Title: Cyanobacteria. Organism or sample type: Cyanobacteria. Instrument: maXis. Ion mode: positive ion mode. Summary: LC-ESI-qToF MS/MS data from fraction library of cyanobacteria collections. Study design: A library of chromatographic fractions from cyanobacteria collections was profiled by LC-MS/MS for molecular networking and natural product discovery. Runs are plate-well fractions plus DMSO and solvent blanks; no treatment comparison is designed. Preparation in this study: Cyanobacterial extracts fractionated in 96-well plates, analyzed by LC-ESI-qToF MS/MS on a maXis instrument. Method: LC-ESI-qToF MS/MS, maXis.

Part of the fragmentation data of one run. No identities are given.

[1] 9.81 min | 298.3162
peakList = [(298.312,999),(258.283,64),(256.265,52),(296.158,48),(186.956,47),(214.925,44),(219.165,43),(91.054,42),(184.891,37),(170.160,35),(185.893,35),(252.264,33)]

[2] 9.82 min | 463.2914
peakList = [(373.265,999),(158.966,982),(460.804,982),(184.893,929),(434.095,929),(453.303,912),(460.291,877),(393.211,789),(460.210,789),(329.237,736),(398.240,736),(226.946,719),(391.214,719),(428.227,719),(461.283,719),(251.121,684),(234.044,649),(259.953,631),(330.920,631),(415.197,614)]

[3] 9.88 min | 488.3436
peakList = [(485.289,999),(485.791,613),(485.337,530),(351.198,427),(477.845,395),(378.821,325),(317.106,311),(298.308,293),(226.954,283),(336.270,260),(449.282,260),(329.696,251),(190.045,246),(227.951,246),(306.158,237),(486.283,237),(407.217,232),(362.916,223),(421.040,223),(129.994,214),(134.092,214),(416.868,214)]

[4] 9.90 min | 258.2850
peakList = [(256.264,999),(256.300,764),(239.149,435),(172.923,407),(66.890,400),(235.913,371),(146.072,364),(156.021,364),(212.118,364),(252.801,364),(206.212,350),(145.128,343),(187.054,328),(149.126,321),(256.084,314),(122.056,307),(151.089,307),(241.176,307),(197.794,300),(220.939,300),(131.083,293),(145.954,257)]

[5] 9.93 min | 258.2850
peakList = [(256.266,999),(97.109,547),(198.051,513),(113.057,452),(179.103,426),(116.987,400),(256.214,400),(117.094,382),(120.985,382),(190.168,382),(213.008,373),(242.751,373),(189.872,365),(223.136,347),(179.797,339),(133.082,321),(256.093,321),(149.096,313),(256.176,304),(217.883,287)]

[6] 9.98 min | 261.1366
peakList = [(259.285,999),(199.888,250),(259.106,231),(146.886,192),(191.156,178),(258.318,168)]

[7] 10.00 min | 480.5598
peakList = [(441.289,999),(446.295,960),(103.033,940),(254.139,940),(338.167,919),(149.065,899),(282.826,879),(419.279,879),(256.304,840),(445.757,820),(477.345,800),(243.289,740),(456.962,740),(340.844,720),(372.181,720),(439.135,720),(443.730,720),(239.252,700),(440.671,700),(443.206,700),(467.931,700),(477.880,600)]

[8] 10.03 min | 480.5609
peakList = [(242.292,999),(256.295,835),(123.119,776),(270.313,764),(441.288,764),(271.321,670),(474.810,658),(122.098,646),(213.120,646),(442.331,646),(346.890,623),(450.252,623),(448.691,611),(333.219,600),(141.131,588),(199.140,564),(446.068,564),(209.037,541),(351.147,541),(410.244,529),(467.324,529),(248.175,517)]

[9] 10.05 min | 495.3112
peakList = [(226.951,999),(492.547,450),(493.557,152),(288.917,118),(493.225,118),(362.926,115),(493.319,94),(489.819,85),(471.794,78),(318.790,73),(438.246,73),(458.102,73),(327.212,71),(226.251,70),(232.129,70),(385.248,69),(465.802,69),(491.328,69),(183.073,67),(315.747,67),(357.899,67),(454.782,67)]

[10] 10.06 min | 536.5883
peakList = [(495.298,999),(496.304,626),(497.310,107),(495.374,76),(492.562,54),(522.524,53),(458.026,49),(332.195,48),(310.836,44),(503.823,44),(533.329,43),(317.911,42),(430.903,42),(296.966,41),(470.798,41),(417.735,40),(173.085,39),(391.165,39),(488.749,39),(269.051,37),(402.940,37),(400.802,36)]

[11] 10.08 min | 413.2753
peakList = [(411.479,999),(109.102,968),(301.141,694),(302.151,632),(410.126,492),(161.129,414),(403.818,406),(151.116,382),(295.188,375),(335.252,343),(371.187,343),(411.316,336),(268.264,312),(321.073,312),(371.240,312),(338.346,304),(392.272,304),(393.368,304),(410.471,304),(395.360,296),(330.318,289),(394.360,289)]

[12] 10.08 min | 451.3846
peakList = [(413.268,999),(173.025,824),(449.195,824),(223.121,699),(259.195,599),(448.791,587),(416.348,500),(190.982,474),(256.265,474),(187.028,462),(449.120,437)]

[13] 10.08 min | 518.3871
peakList = [(361.193,999),(473.318,945),(451.379,654),(305.128,469),(452.383,292),(270.314,241),(362.191,225),(475.320,217),(515.374,158),(474.327,153),(485.287,153),(311.935,139),(453.415,137),(107.965,134),(306.141,129),(358.837,123),(417.261,123),(426.842,123),(516.553,123),(473.072,118),(376.196,115),(385.345,112)]

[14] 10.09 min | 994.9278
peakList = [(522.596,999),(523.598,572),(524.590,131),(226.955,86),(495.303,86),(990.781,81),(567.144,68),(158.966,64),(200.956,64),(311.924,61),(518.552,61),(320.856,60),(519.443,60),(359.221,59),(475.334,59),(498.903,59),(518.384,54),(801.772,54),(844.821,54),(451.358,52),(472.903,52),(992.655,52)]

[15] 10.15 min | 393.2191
peakList = [(149.020,999),(226.949,604),(328.173,535),(362.197,535),(158.966,523),(307.107,500),(113.136,453),(91.069,442),(275.117,442),(369.230,430),(391.236,418),(188.969,407),(390.304,407)]

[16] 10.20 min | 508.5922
peakList = [(442.869,999),(374.884,828),(441.195,683),(227.266,644),(197.973,631),(438.238,631),(490.289,631),(282.314,618),(414.781,605),(439.287,605),(238.912,591),(256.304,591),(350.337,591),(226.939,578),(271.327,578),(257.305,565),(173.072,526),(375.890,526),(318.791,500),(150.131,486),(437.537,486),(243.937,473)]

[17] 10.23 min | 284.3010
peakList = [(266.281,999),(148.934,851),(240.154,534),(95.083,495),(264.137,495),(282.286,495),(122.973,475),(148.003,475),(268.299,475),(113.129,455),(270.826,455),(245.136,445),(260.080,445),(121.102,435),(171.023,435),(267.284,425),(268.258,425),(208.200,415),(245.108,415),(267.170,415),(111.117,406),(156.088,406)]

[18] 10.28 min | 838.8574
peakList = [(226.952,999),(430.912,486),(566.890,408),(498.901,319),(702.859,314),(362.926,228),(772.487,168),(771.548,147),(634.874,143),(353.118,126),(634.959,114),(703.908,114),(300.991,110),(431.931,110),(523.615,108),(200.949,101),(270.977,101),(175.094,99),(158.964,97),(173.077,97),(750.513,97),(90.025,93)]

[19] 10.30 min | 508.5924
peakList = [(270.312,999),(257.298,703),(226.952,614),(506.562,503),(308.845,459),(252.882,377),(395.226,377),(288.138,363),(242.280,340),(243.090,333),(506.914,333),(373.166,326),(421.223,318),(271.320,311),(155.073,303),(462.889,303),(314.802,296),(492.535,296),(175.189,289),(285.096,289),(441.292,289),(453.775,289)]

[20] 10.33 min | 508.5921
peakList = [(506.562,999),(306.895,986),(505.530,864),(415.755,729),(235.910,702),(382.210,648),(438.174,608),(460.156,608),(466.957,608),(476.015,608),(506.291,594),(284.333,580),(439.148,580),(439.296,580),(255.288,567),(493.538,567),(371.163,554),(270.311,527),(318.791,527),(252.886,513),(501.653,513),(226.954,500)]

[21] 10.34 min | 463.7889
peakList = [(461.169,999),(242.286,772),(330.860,772),(461.291,757),(163.156,727),(462.283,696),(394.189,681),(280.027,666),(461.088,666),(198.063,621),(331.973,621),(350.963,606),(393.214,606),(416.258,606),(226.949,590),(242.919,575),(304.916,575),(462.165,575),(419.322,545),(226.975,530),(247.960,530)]

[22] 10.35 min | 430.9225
peakList = [(226.952,999),(228.955,248),(227.955,107),(429.315,105),(429.181,79),(362.930,75),(429.241,75),(428.291,71),(184.893,67),(429.277,62),(294.934,59),(235.114,55),(411.385,55),(429.373,55),(133.091,53),(428.719,52),(363.071,51),(365.051,51),(416.280,49),(213.184,48),(177.109,47),(165.097,46)]

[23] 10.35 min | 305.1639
peakList = [(123.119,999),(303.139,874),(258.197,785),(81.071,767),(303.114,713)]

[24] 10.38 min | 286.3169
peakList = [(286.313,999),(284.295,460),(268.303,33),(266.297,27),(231.887,24),(245.891,24),(122.845,24),(144.112,24),(243.887,23),(269.298,23),(220.935,22),(98.098,22),(152.033,22),(241.972,22),(163.096,21),(195.946,21),(268.174,19),(215.886,19),(284.076,19),(127.926,18),(184.899,17),(216.937,17)]

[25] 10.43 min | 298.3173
peakList = [(184.888,999),(296.297,403),(221.169,322),(253.876,301),(247.979,290),(296.269,290),(258.278,268),(283.180,252),(158.957,242),(296.153,236),(133.087,225),(139.972,225),(227.951,225),(259.290,225),(185.895,220),(225.081,220),(251.184,220),(252.879,220),(147.060,215),(147.995,215),(219.211,215),(278.215,215)]

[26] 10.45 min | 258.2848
peakList = [(256.262,999),(256.302,718),(190.908,562),(243.050,562),(212.101,553),(146.111,533),(135.050,495),(118.941,485),(173.992,485),(239.142,466),(127.970,456),(246.237,437),(97.991,427),(166.085,427),(215.885,407),(120.988,398),(213.015,398),(240.271,398),(187.056,388),(233.043,369),(256.199,369),(113.134,359)]

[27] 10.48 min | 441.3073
peakList = [(226.953,999),(438.233,835),(439.244,640),(238.902,513),(260.884,412),(439.512,401),(306.895,343),(413.336,328),(197.973,301),(438.337,280),(438.497,280),(239.910,275),(308.895,269),(156.185,264),(184.899,259),(326.992,259),(438.295,259),(385.767,243),(406.723,243),(439.338,243),(129.987,238),(371.160,238)]

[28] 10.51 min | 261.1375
peakList = [(259.281,999),(123.141,737),(259.111,711),(211.131,687),(258.281,624),(259.221,624),(237.889,587),(243.021,512),(259.150,474),(238.012,449)]

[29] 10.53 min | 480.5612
peakList = [(441.300,999),(226.949,223),(322.051,158),(477.232,158),(442.306,150),(256.310,144),(383.180,141),(271.937,135),(375.821,135),(430.134,127),(329.173,121),(478.536,121),(315.149,118),(476.180,116),(242.278,113),(401.239,110),(441.815,110),(446.078,107),(268.303,104),(238.913,99),(478.489,90),(413.258,82)]

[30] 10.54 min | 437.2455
peakList = [(320.858,999),(371.160,825),(403.243,796),(184.890,781),(434.973,724),(270.312,709),(253.891,695),(417.840,666),(434.296,622),(348.789,593),(368.316,593),(392.784,593),(185.887,564),(398.318,550),(371.091,535),(227.201,521),(346.785,521),(434.334,521),(435.097,507),(435.220,434)]

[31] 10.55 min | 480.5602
peakList = [(441.300,999),(442.304,344),(439.230,167),(242.284,156),(435.787,147),(351.978,138),(257.299,132),(270.309,132),(478.224,132),(187.053,129),(226.260,129),(447.089,126),(375.158,123),(214.210,120),(294.945,120),(478.281,120),(478.507,117),(266.969,111),(447.355,111),(477.489,111),(393.815,108),(477.245,105)]

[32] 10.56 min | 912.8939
peakList = [(494.565,999),(495.570,278),(496.581,79),(226.952,76),(909.647,59),(311.932,58),(552.269,50),(497.578,49),(607.254,49),(606.250,49),(495.491,43),(565.258,43),(657.385,40),(642.474,40),(579.264,39),(418.190,37),(837.341,36),(628.426,35),(158.967,34),(492.871,34),(640.271,34),(151.023,33)]

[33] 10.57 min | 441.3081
peakList = [(438.505,999),(439.510,701),(306.895,172),(315.163,135),(438.245,134),(439.248,87),(285.931,83),(247.909,79),(353.116,78),(226.952,77),(213.987,75),(372.170,75),(438.798,75),(237.065,74),(374.936,71),(407.219,71),(158.969,69),(240.917,69),(285.312,65),(291.304,64),(371.167,64),(401.273,64)]

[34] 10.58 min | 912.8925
peakList = [(494.568,999),(495.570,483),(496.573,123),(566.914,50),(579.263,48),(430.920,44),(886.591,40),(607.247,40),(635.884,38),(799.566,36),(312.309,33),(200.951,32),(354.883,32),(494.368,30),(226.957,30),(158.973,29),(241.019,29),(416.411,29),(521.260,28),(599.619,28),(494.725,27),(639.270,26)]

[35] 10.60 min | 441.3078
peakList = [(438.504,999),(439.509,799),(315.155,73),(301.179,52),(308.892,50),(371.168,50),(400.263,50),(399.236,49),(438.241,49),(439.236,49),(439.338,44),(158.962,42),(307.117,42),(306.900,40),(137.026,34),(406.214,34),(418.345,34),(184.882,33),(263.785,33),(274.969,33),(334.881,33),(240.898,32)]

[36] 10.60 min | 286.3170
peakList = [(284.293,999),(246.881,631),(268.311,464),(261.894,440),(269.305,408),(147.819,384),(242.151,368),(245.080,344),(106.915,328),(221.140,328),(249.053,320),(264.914,312),(215.085,296),(220.871,280)]

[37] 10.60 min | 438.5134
peakList = [(436.496,999),(283.865,980),(288.927,907),(190.905,888),(401.216,888),(171.010,851),(315.149,851),(173.080,833),(216.099,833),(415.111,833),(274.151,814),(371.162,814),(242.290,796),(322.784,777),(214.249,759),(291.025,703),(300.819,703),(380.385,666),(435.351,666),(153.003,647),(308.783,647),(322.870,647)]

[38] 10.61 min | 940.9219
peakList = [(522.599,999),(523.598,266),(430.917,136),(226.952,130),(498.906,82),(524.607,76),(629.233,70),(702.853,69),(158.962,67),(522.683,62),(431.891,61),(566.877,58),(367.141,57),(519.399,56),(524.715,56),(254.063,54),(938.608,54),(938.480,53),(924.885,52),(294.939,51),(494.575,51),(522.433,51)]

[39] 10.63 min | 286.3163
peakList = [(284.293,999),(218.922,349),(234.165,342),(268.296,342),(102.091,308),(245.871,272),(273.159,272),(217.118,266),(243.251,266),(220.937,210)]

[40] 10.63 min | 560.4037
peakList = [(558.562,999),(489.791,427),(322.333,391),(109.026,369),(232.981,369),(557.458,362),(214.187,347),(410.391,347),(558.464,340),(310.954,326),(557.335,326),(501.514,319),(107.082,297),(226.952,297),(401.924,297),(209.042,290),(330.835,290),(352.803,290),(148.082,282),(427.413,282),(500.370,282),(149.089,275)]

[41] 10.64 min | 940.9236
peakList = [(522.597,999),(523.595,493),(226.948,229),(524.602,195),(494.570,176),(809.867,102),(430.928,97),(499.900,94),(664.891,94),(525.611,91),(439.495,89),(227.962,87),(891.256,77),(481.541,74),(505.874,74),(548.477,74),(226.972,73),(650.721,73),(260.080,71),(359.198,71),(216.099,69),(634.878,69)]

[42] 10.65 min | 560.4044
peakList = [(558.559,999),(352.902,192),(428.401,184),(218.928,158),(558.402,111),(147.079,102),(207.105,95),(291.103,95),(393.215,93),(148.090,90),(303.220,90),(458.993,90),(500.373,90),(557.371,90),(557.449,90),(226.953,88),(288.923,88),(193.092,86),(150.097,84),(320.197,84),(473.033,84),(535.280,84)]

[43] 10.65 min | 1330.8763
peakList = [(591.259,999),(869.557,440),(592.265,346),(870.563,339),(871.559,163),(593.264,160),(226.952,126),(559.240,121),(590.259,87),(120.857,74),(870.690,73),(532.232,69),(469.956,64),(870.203,61),(265.955,60),(609.306,59),(456.328,56),(744.187,56),(880.844,55),(882.298,55),(926.708,52),(595.279,51)]

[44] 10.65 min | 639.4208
peakList = [(158.968,999),(570.324,711),(595.808,618),(441.322,546),(617.899,546),(246.113,515),(333.175,515),(553.291,494),(226.950,463),(601.091,463),(636.399,453),(557.268,443),(620.425,443),(593.629,432),(621.392,432),(300.968,422),(261.131,412),(441.268,412),(469.913,412),(497.273,412),(211.091,402),(528.775,402)]

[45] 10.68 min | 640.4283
peakList = [(640.429,999),(226.953,645),(569.307,538),(607.386,439),(283.258,418),(371.156,397),(224.092,375),(311.285,368),(446.828,368),(220.933,347),(359.233,347),(605.391,319),(158.965,305),(400.805,298),(637.499,298),(638.443,298),(225.109,290),(566.902,290),(108.077,283),(377.096,283),(155.068,269),(184.930,269)]

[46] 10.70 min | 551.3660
peakList = [(441.304,999),(481.258,848),(221.122,547),(514.286,471),(288.017,462),(450.239,462),(271.151,452),(281.943,452),(519.326,452),(548.341,443),(171.010,434),(532.571,434),(356.673,405),(442.314,396),(547.859,396),(274.128,386),(549.346,386),(226.954,377),(505.281,377),(507.291,377),(200.088,367),(207.953,367)]

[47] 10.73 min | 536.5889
peakList = [(158.963,999),(284.328,941),(265.966,679),(284.296,659),(534.347,553),(534.571,553),(200.948,524),(526.783,504),(238.258,495),(525.354,495),(533.827,495),(226.956,475),(281.306,465),(274.808,456),(294.950,456),(95.083,436),(122.094,436),(254.298,436),(388.867,436),(439.197,436),(404.920,426),(441.295,426)]

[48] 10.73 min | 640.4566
peakList = [(569.316,999),(226.957,920),(637.442,894),(283.267,828),(637.370,828),(432.916,802),(268.043,762),(108.083,749),(285.295,696),(637.970,696),(136.110,684),(632.766,684),(638.674,670),(635.723,644),(435.929,631),(370.230,618),(638.457,618),(228.096,591),(497.913,591),(629.960,591),(388.890,578),(553.296,578)]

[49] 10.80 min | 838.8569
peakList = [(226.952,999),(566.890,582),(702.861,502),(362.923,370),(430.913,370),(634.881,345),(770.846,290),(498.902,184),(771.497,170),(438.505,149),(265.964,147),(836.544,147),(635.877,118),(771.856,114),(301.219,110),(321.129,94),(385.176,94),(431.910,94),(575.820,94),(704.867,94),(754.529,94),(158.966,92)]

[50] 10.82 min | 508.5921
peakList = [(506.528,999),(441.297,882),(226.948,330),(442.297,322),(505.510,192),(308.892,170),(252.880,163),(378.661,149),(438.235,149),(462.978,147),(437.220,141),(242.928,133),(256.307,133),(262.870,133),(443.300,133),(342.690,131),(149.060,128),(329.190,128),(454.954,128),(488.232,128),(506.286,128),(288.161,125)]

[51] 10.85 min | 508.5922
peakList = [(506.530,999),(441.299,721),(226.953,556),(442.302,414),(439.150,378),(270.070,343),(284.305,337),(432.007,331),(375.957,302),(254.294,295),(142.054,278),(371.172,272),(190.213,266),(338.381,260),(441.147,254),(505.517,254),(505.791,248),(166.964,231),(267.271,231),(427.201,225),(247.107,219),(270.309,219)]

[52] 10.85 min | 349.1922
peakList = [(347.171,999),(218.185,705),(320.343,564),(128.108,512),(215.983,512),(311.068,448),(347.225,448)]

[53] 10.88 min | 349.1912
peakList = [(347.201,999),(288.961,861),(285.147,753),(184.893,692),(334.001,661),(158.961,615),(347.173,553)]

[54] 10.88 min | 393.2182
peakList = [(158.963,999),(226.955,999),(353.190,880),(305.164,760),(390.249,745),(391.274,701),(157.042,671),(158.909,656),(99.036,641),(195.119,626),(307.823,626),(177.080,596),(350.342,567),(324.890,552),(391.330,537),(391.204,507)]

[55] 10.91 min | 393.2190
peakList = [(158.964,999),(256.967,896),(391.191,540),(390.190,482),(201.086,471),(226.949,459),(260.884,448),(390.329,448),(391.268,425),(349.161,413),(120.988,402)]

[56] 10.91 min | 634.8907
peakList = [(226.954,999),(430.914,641),(158.967,547),(362.928,507),(536.584,174),(631.429,160),(498.903,158),(566.883,145),(482.770,118),(272.700,116),(216.108,113),(519.076,111),(442.875,100),(498.148,98),(498.853,98),(632.129,96),(187.105,93),(463.365,93),(591.313,93),(592.601,93),(631.929,93),(633.369,91)]

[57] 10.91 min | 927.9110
peakList = [(494.566,999),(495.568,475),(226.951,155),(496.570,90),(320.867,67),(431.923,61),(565.285,57),(430.911,56),(497.575,55),(923.620,51),(388.852,50),(158.964,37),(265.969,37),(669.000,37),(460.837,36),(606.264,36),(624.855,36),(924.691,36),(386.851,35),(810.764,35),(422.160,34),(719.855,34)]

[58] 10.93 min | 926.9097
peakList = [(494.566,999),(495.570,353),(226.951,194),(496.571,130),(508.576,55),(509.578,53),(228.950,38),(523.611,36),(793.285,34),(244.140,34),(294.945,32),(283.891,32),(518.192,32),(557.135,31),(845.585,31),(855.825,30),(816.861,29),(430.918,29),(420.872,28),(883.515,28),(132.990,27),(291.938,27)]

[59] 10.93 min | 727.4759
peakList = [(226.952,999),(524.832,869),(593.832,694),(320.865,684),(660.814,629),(362.921,620),(594.809,527),(292.214,518),(658.355,500),(252.876,490),(725.438,481),(686.444,463),(127.146,453),(311.299,444),(430.113,444),(448.007,425),(450.961,416),(596.225,407),(358.230,398),(687.576,398),(242.928,389),(344.328,389)]

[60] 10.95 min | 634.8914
peakList = [(226.951,999),(362.927,779),(430.915,631),(634.883,211),(498.904,180),(569.315,174),(265.965,159),(158.964,147),(431.919,122),(633.354,90),(566.886,84),(294.936,83),(536.582,83),(561.475,76),(185.136,75),(632.590,75),(423.277,71),(242.925,69),(432.921,69),(129.986,68),(631.503,65),(252.884,64)]

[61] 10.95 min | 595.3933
peakList = [(226.952,999),(252.878,965),(456.850,810),(593.502,792),(362.929,629),(388.852,534),(559.826,508),(273.133,482),(524.536,482),(156.990,474),(184.886,474),(317.219,448),(422.879,413),(476.550,405),(540.310,396),(389.854,388),(524.805,379),(510.357,370),(593.372,370),(495.570,362),(592.455,362),(548.278,353)]

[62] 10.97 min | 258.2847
peakList = [(256.263,999),(256.299,705),(188.990,495),(213.200,478),(230.243,462),(175.131,437),(146.067,420),(215.120,420),(215.884,420),(190.910,412),(191.023,403),(239.146,403),(88.040,386),(210.997,386),(130.987,369),(221.119,369),(231.217,369),(233.067,361),(217.112,353),(232.165,353),(256.184,336),(99.115,327)]

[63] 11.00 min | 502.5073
peakList = [(388.854,999),(437.231,944),(500.517,835),(227.955,708),(320.860,666),(226.953,629),(158.963,514),(228.962,496),(500.247,436),(321.855,399),(184.891,387),(228.856,363),(363.922,345),(202.119,339),(499.358,327),(457.207,315),(498.564,315),(357.145,309),(461.998,309),(250.884,303),(295.940,303),(420.941,291)]
